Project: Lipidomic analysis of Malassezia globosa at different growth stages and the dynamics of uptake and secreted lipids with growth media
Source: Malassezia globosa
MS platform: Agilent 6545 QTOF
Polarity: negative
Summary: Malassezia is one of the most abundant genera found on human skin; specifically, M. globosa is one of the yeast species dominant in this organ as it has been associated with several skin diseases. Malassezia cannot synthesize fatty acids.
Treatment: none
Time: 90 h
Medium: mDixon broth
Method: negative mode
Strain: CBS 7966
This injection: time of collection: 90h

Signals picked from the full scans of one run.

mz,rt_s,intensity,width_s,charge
532.332,1633,9.4e2,2,-
105.017,1633,1.6e3,3,-
222.024,1634,9.7e2,4,-
560.331,1635,8.8e2,22,-
146.012,1635,1.4e3,6,-
129.021,1636,1.7e3,5,-
151.000,1636,1.3e3,2,-
185.011,1636,8.6e2,6,-
192.015,1637,1.3e3,23,-
129.000,1637,1.2e3,7,-
206.014,1637,1.6e3,11,-
231.013,1638,1.0e3,12,-
115.021,1638,9.0e2,2,-
233.009,1639,1.9e3,19,-
232.013,1639,1.5e3,20,-
177.001,1639,1.1e3,9,-
246.026,1639,1.0e3,8,-
128.001,1640,1.0e3,8,-
104.021,1641,1.0e3,3,-
176.004,1641,8.6e2,12,-
148.008,1642,1.9e3,19,-
175.022,1642,1.9e3,4,-
156.014,1642,1.3e3,4,-
107.025,1642,1.2e3,5,-
194.010,1642,9.1e2,4,-
116.934,1643,9.6e2,5,-
489.317,1643,8.8e2,2,-
246.028,1643,9.8e2,6,-
175.023,1644,1.5e3,2,-
248.024,1644,1.7e3,9,-
235.024,1645,1.2e3,4,-
174.024,1645,1.1e3,22,-
193.012,1645,1.3e3,18,-
186.007,1645,1.5e3,14,-
223.025,1645,1.2e3,7,-
218.032,1646,1.3e3,5,-
201.023,1646,1.5e3,6,-
223.022,1647,1.0e3,2,-
207.010,1648,1.6e3,8,-
114.936,1648,1.8e3,5,-
236.021,1649,1.0e3,4,-
202.998,1649,8.4e2,5,-
231.014,1651,1.0e3,6,-
237.019,1652,9.7e2,8,-
339.328,1652,9.9e2,3,-
265.032,1652,9.3e2,12,-
223.026,1652,1.2e3,9,-
247.025,1653,1.6e3,3,-
249.021,1654,1.6e3,3,-
116.025,1654,1.2e3,7,-
156.013,1655,8.7e2,3,-
154.015,1655,8.6e2,12,-
116.933,1655,8.5e2,4,-
107.025,1655,1.3e3,4,-
109.009,1656,9.7e2,8,-
248.024,1656,1.3e3,11,-
219.030,1657,1.7e3,3,-
223.020,1657,1.2e3,3,-
116.929,1657,1.0e3,2,-
264.035,1657,1.0e3,7,-
246.027,1658,9.5e2,4,-
150.004,1658,8.9e2,14,-
222.023,1660,1.7e3,7,-
195.007,1662,9.3e2,1,-
232.012,1663,1.0e3,3,-
193.013,1663,1.0e3,4,-
249.023,1664,8.5e2,2,-
223.024,1665,1.4e3,3,-
249.020,1665,1.8e3,6,-
180.924,1668,9.2e2,3,-
155.874,1668,1.3e3,4,-
248.024,1669,1.3e3,8,-
180.014,1669,9.2e2,5,-
155.011,1670,1.0e3,9,-
127.897,1670,1.1e3,7,-
265.032,1670,8.6e2,3,-
116.929,1671,9.0e2,4,-
109.009,1671,1.1e3,1,-
223.020,1672,1.7e3,12,-
152.019,1672,1.3e3,2,-
339.329,1672,8.8e2,2,-
193.012,1676,9.7e2,3,-
163.908,1676,8.6e2,14,-
207.010,1677,1.6e3,1,-
134.877,1678,9.1e2,10,-
157.871,1682,1.2e3,4,-
181.010,1682,1.0e3,12,-
108.012,1684,8.5e2,3,-
805.987,1686,1.1e3,2,-
151.020,1687,1.0e3,6,-
983.995,1688,8.9e2,1,-
175.024,1688,9.0e2,2,-
165.041,1689,1.1e3,1,-
223.023,1694,1.4e3,8,-
104.997,1695,1.5e3,7,-
219.031,1696,9.0e2,2,-
232.764,1696,1.1e3,3,-
284.268,1696,8.5e2,3,-
225.016,1697,9.7e2,2,-
223.019,1697,1.3e3,11,-
134.877,1698,9.3e2,5,-
119.025,1698,9.5e2,7,-
114.936,1700,9.5e2,7,-
132.021,1702,9.1e2,2,-
109.041,1703,1.2e3,3,-
150.024,1703,1.1e3,3,-
160.008,1704,1.6e3,2,-
132.879,1704,9.5e2,12,-
221.800,1706,1.4e3,8,-
165.906,1706,9.7e2,5,-
107.025,1709,1.3e3,5,-
134.876,1710,8.4e2,2,-
174.956,1710,8.8e2,8,-
114.936,1710,9.0e2,5,-
154.015,1711,1.9e3,3,-
234.761,1713,8.4e2,20,-
180.924,1714,8.9e2,6,-
264.966,1714,8.4e2,2,-
219.030,1715,1.0e3,4,-
196.026,1715,8.9e2,12,-
116.026,1716,1.4e3,3,-
284.268,1716,9.1e2,5,-
134.876,1717,1.1e3,3,-
109.009,1717,1.5e3,4,-
138.860,1717,1.2e3,6,-
155.874,1718,1.3e3,4,-
174.828,1718,1.1e3,3,-
106.041,1719,9.3e2,5,-
224.019,1720,9.6e2,11,-
155.011,1721,1.9e3,13,-
110.007,1721,1.4e3,2,-
202.020,1721,1.0e3,1,-
264.967,1721,8.8e2,5,-
181.010,1722,1.2e3,4,-
157.871,1722,1.3e3,5,-
132.880,1723,8.8e2,15,-
182.988,1725,1.8e3,10,-
225.015,1725,9.4e2,11,-
177.018,1727,1.8e3,2,-
111.004,1727,1.4e3,7,-
223.022,1728,1.3e3,3,-
180.013,1729,1.2e3,3,-
152.019,1729,1.6e3,13,-
134.876,1730,1.1e3,5,-
108.012,1730,9.0e2,5,-
163.908,1730,1.0e3,9,-
154.015,1731,1.5e3,8,-
160.008,1731,1.2e3,3,-
104.997,1732,1.7e3,4,-
127.897,1734,9.6e2,5,-
151.020,1735,9.0e2,6,-
151.000,1735,8.8e2,3,-
104.997,1736,1.9e3,2,-
225.796,1736,1.6e3,2,-
107.013,1737,1.1e3,12,-
232.764,1737,1.0e3,8,-
224.020,1737,9.0e2,7,-
223.020,1738,1.7e3,3,-
134.878,1738,1.0e3,7,-
109.008,1738,1.3e3,4,-
109.041,1739,1.4e3,7,-
182.921,1739,9.0e2,5,-
173.829,1739,9.5e2,2,-
207.009,1740,1.3e3,4,-
130.017,1741,1.6e3,3,-
138.860,1742,1.1e3,2,-
220.027,1743,1.3e3,23,-
223.027,1743,1.0e3,3,-
132.879,1744,8.8e2,4,-
119.025,1745,1.6e3,1,-
339.328,1745,8.5e2,10,-
221.023,1746,1.1e3,5,-
113.004,1746,8.5e2,3,-
134.877,1747,1.0e3,6,-
207.010,1747,1.2e3,2,-
325.186,1748,8.7e2,4,-
106.041,1748,9.0e2,8,-
203.017,1749,1.0e3,7,-
160.008,1749,1.2e3,11,-
107.013,1750,8.4e2,4,-
151.021,1750,8.8e2,8,-
104.997,1753,1.5e3,4,-
155.874,1754,1.5e3,9,-
109.041,1755,1.4e3,5,-
109.009,1756,1.7e3,4,-
155.013,1756,1.1e3,3,-
151.000,1759,9.4e2,3,-
107.013,1760,8.9e2,4,-
175.022,1760,8.7e2,4,-
108.012,1761,1.0e3,1,-
223.023,1761,9.7e2,3,-
134.877,1761,9.6e2,6,-
222.023,1763,1.7e3,5,-
152.019,1765,1.6e3,13,-
219.030,1765,9.3e2,5,-
146.908,1765,9.4e2,3,-
109.009,1765,1.1e3,3,-
203.019,1767,8.8e2,3,-
206.013,1767,9.0e2,7,-
805.985,1768,1.3e3,1,-
